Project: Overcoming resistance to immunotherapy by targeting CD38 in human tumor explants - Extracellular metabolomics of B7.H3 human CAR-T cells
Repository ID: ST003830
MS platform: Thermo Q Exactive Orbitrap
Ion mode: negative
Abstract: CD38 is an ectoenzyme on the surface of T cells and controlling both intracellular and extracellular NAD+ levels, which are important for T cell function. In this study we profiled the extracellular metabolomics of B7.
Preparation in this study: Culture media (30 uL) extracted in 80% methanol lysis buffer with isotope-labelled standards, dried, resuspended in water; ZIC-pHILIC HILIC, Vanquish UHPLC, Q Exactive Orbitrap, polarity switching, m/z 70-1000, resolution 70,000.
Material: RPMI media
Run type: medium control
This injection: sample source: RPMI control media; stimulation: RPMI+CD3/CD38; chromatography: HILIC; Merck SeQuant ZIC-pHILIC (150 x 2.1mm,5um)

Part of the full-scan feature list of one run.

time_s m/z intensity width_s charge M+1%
1082 940.659 5.2e5 7 - -
1082 848.689 4.6e5 5 - -
1082 542.800 4.3e5 5 - -
1082 266.928 3.6e5 20 - -
1082 606.788 3.6e5 9 - -
1082 496.826 3.5e5 9 - -
1082 609.793 3.1e5 9 - -
1082 823.690 3.0e5 6 - -
1083 856.677 2.6e6 7 1 17
1083 962.641 1.8e6 7 - -
1083 469.823 1.6e6 9 - -
1083 328.888 1.4e6 14 - -
1083 583.775 1.3e6 7 1 31
1083 302.890 1.2e6 9 - -
1083 978.615 1.1e6 8 - -
1083 684.739 9.1e5 10 - -
1083 803.692 5.6e5 5 - -
1083 717.724 5.3e5 8 - -
1083 394.860 5.1e5 8 - -
1083 384.357 5.0e5 6 - -
1083 364.361 4.8e5 8 - -
1083 625.767 4.1e5 6 - -
1083 244.917 3.7e5 9 - -
1083 312.893 3.3e5 14 - -
1083 200.957 2.8e5 20 - -
1084 750.712 2.2e6 8 1 16
1084 516.797 1.6e6 8 - -
1084 477.810 1.4e6 9 1 35
1084 611.759 9.4e5 8 1 43
1084 664.740 7.5e5 8 - -
1084 686.738 6.2e5 7 - -
1084 425.330 5.3e5 10 - -
1084 725.711 5.2e5 6 1 67
1084 622.764 4.8e5 6 - -
1084 758.699 4.6e5 6 - -
1084 550.788 3.7e5 7 - -
1084 874.650 3.5e5 7 - -
1084 286.896 3.4e5 11 - -
1084 790.704 3.4e5 7 - -
1084 728.728 3.2e5 6 - -
1084 378.864 3.0e5 9 - -
1085 872.650 1.6e6 7 - -
1085 391.842 1.6e6 9 1 25
1085 766.685 1.5e6 8 1 17
1085 782.659 9.5e5 9 - -
1085 591.762 8.6e5 7 1 40
1085 232.924 8.0e5 22 - -
1085 652.732 7.5e5 7 1 41
1085 399.829 6.8e5 8 - -
1085 599.749 5.9e5 7 1 36
1085 705.715 5.4e5 7 1 46
1085 218.926 5.3e5 10 - -
1085 694.726 3.4e5 5 - -
1085 206.928 3.3e5 15 - -
1086 371.846 2.4e6 9 1 21
1086 660.719 2.3e6 8 1 15
1086 594.746 1.9e6 10 - -
1086 288.895 1.9e6 15 - -
1086 485.797 1.1e6 8 1 48
1086 300.872 8.9e5 14 - -
1086 700.712 7.8e5 8 - -
1086 619.746 6.4e5 7 1 63
1086 672.728 5.9e5 7 - -
1086 713.702 4.5e5 6 1 45
1086 272.900 4.2e5 13 - -
1086 994.587 4.0e5 8 - -
1086 388.851 3.9e5 14 - -
1086 638.737 3.8e5 12 - -
1086 702.711 3.8e5 7 - -
1086 680.716 3.5e5 6 1 65
1086 566.763 3.0e5 7 - -
1086 778.694 2.8e5 8 - -
1086 721.689 2.8e5 8 - -
1086 890.622 2.8e5 10 - -
1086 558.777 2.8e5 6 - -
1086 718.685 2.7e5 10 - -
1087 379.833 1.2e6 7 1 26
1087 493.784 8.9e5 8 1 51
1087 161.957 8.5e5 18 - -
1087 888.624 7.9e5 10 - -
1087 344.862 7.6e5 13 - -
1087 607.735 6.4e5 7 1 34
1087 261.883 6.2e5 15 - -
1087 596.744 5.6e5 10 - -
1087 627.733 4.3e5 12 - -
1087 410.833 4.2e5 14 - -
1087 244.895 3.3e5 9 - -
1087 678.694 3.2e5 9 - -
1087 635.721 2.9e5 8 - -
1089 304.869 1.6e6 16 - -
1089 222.923 1.5e6 16 - -
1089 440.802 1.3e6 10 1 45
1089 532.771 1.2e6 13 - -
1089 676.694 1.1e6 10 - -
1089 610.722 1.1e6 10 - -
1089 501.771 5.7e5 9 - -
1089 798.633 5.1e5 13 - -
1089 654.711 4.6e5 9 - -
1089 716.686 4.4e5 9 - -
1089 238.897 4.3e5 16 - -
1089 668.705 3.3e5 10 1 57
1089 612.720 2.8e5 10 - -
1089 282.902 2.7e5 20 - -
1090 570.728 1.8e6 13 - -
1090 692.668 5.8e5 13 - -
1090 904.597 4.6e5 10 - -
1090 615.724 3.6e5 7 - -
1090 202.940 3.5e5 20 - -
1090 623.711 2.9e5 9 - -
1090 800.632 2.7e5 12 - -
1090 920.571 2.7e5 13 - -
1091 72.969 2.5e6 9 - -
1091 184.929 9.2e5 20 - -
1091 404.826 3.7e5 15 - -
1091 387.820 3.6e5 10 - -
1091 183.934 3.2e5 10 - -
1091 670.684 3.1e5 14 - -
1092 156.952 2.8e6 21 - -
1092 504.755 1.8e6 13 - -
1092 154.915 1.6e6 19 - -
1092 140.939 1.1e6 18 - -
1092 586.702 9.8e5 13 - -
1092 141.973 8.6e5 23 - -
1092 520.729 8.2e5 14 - -
1092 548.745 7.7e5 15 - -
1092 216.915 6.6e5 20 - -
1092 119.001 6.3e5 19 - -
1092 572.726 5.8e5 12 - -
1092 506.753 5.5e5 12 - -
1092 626.696 4.3e5 10 - -
1092 442.781 4.1e5 15 - -
1092 814.606 3.9e5 8 - -
1092 522.727 3.3e5 14 - -
1092 360.836 3.3e5 15 - -
1092 177.931 2.8e5 14 - -
1093 320.843 1.4e6 15 - -
1093 466.761 9.6e5 13 - -
1093 400.790 8.5e5 15 - -
1093 196.906 6.0e5 17 - -
1093 282.887 5.6e5 13 - -
1093 426.808 5.4e5 14 - -
1093 564.720 4.8e5 13 - -
1093 91.022 4.7e5 126 - -
1093 482.735 4.3e5 14 - -
1093 602.675 4.1e5 13 - -
1093 588.700 3.5e5 14 - -
1093 708.642 3.3e5 13 - -
1093 456.776 3.0e5 8 - -
1094 162.947 6.1e5 28 - -
1094 97.984 5.0e5 24 - -
1094 322.841 2.9e5 14 - -
1095 358.799 2.7e6 14 1 4
1095 480.737 1.1e6 14 - -
1095 414.765 6.8e5 14 - -
1095 222.891 3.6e5 19 - -
1095 210.881 3.0e5 16 - -
1095 420.799 2.8e5 14 - -
1097 292.827 1.1e6 14 - -
1097 336.817 4.8e5 14 - -
1097 294.825 3.7e5 13 - -
1097 374.773 3.3e5 16 - -
1099 496.710 2.8e5 12 - -
1102 101.024 1.5e6 26 - -
1110 400.868 3.6e5 7 - -
1113 156.908 4.2e5 55 - -
1123 94.993 8.5e5 28 - -
1127 400.868 1.4e6 5 - -
1127 416.841 8.7e5 18 1 6
1127 440.860 5.5e5 5 - -
1127 456.834 4.0e5 16 - -
1127 347.885 3.2e5 6 - -
1127 367.882 2.7e5 5 - -
1127 312.914 2.7e5 25 - -
1127 522.805 2.7e5 12 - -
1141 101.024 1.3e6 10 - -
1151 400.868 2.9e6 5 - -
1151 268.924 2.2e6 5 - -
1151 294.903 1.6e6 5 - -
1151 440.860 1.2e6 5 - -
1151 347.885 7.3e5 6 - -
1151 506.832 6.2e5 5 - -
1151 202.952 3.6e5 5 - -
1151 522.805 3.2e5 5 - -
1154 101.024 1.7e6 35 - -
1165 94.993 9.7e5 5 - -
1167 154.947 1.7e6 38 - -
1172 116.928 5.4e5 58 - -
1179 101.024 1.3e6 17 - -
1185 83.025 5.9e5 5 - -
1185 99.020 3.1e5 5 - -
1185 100.004 2.9e5 5 - -
1198 94.993 1.1e6 7 - -
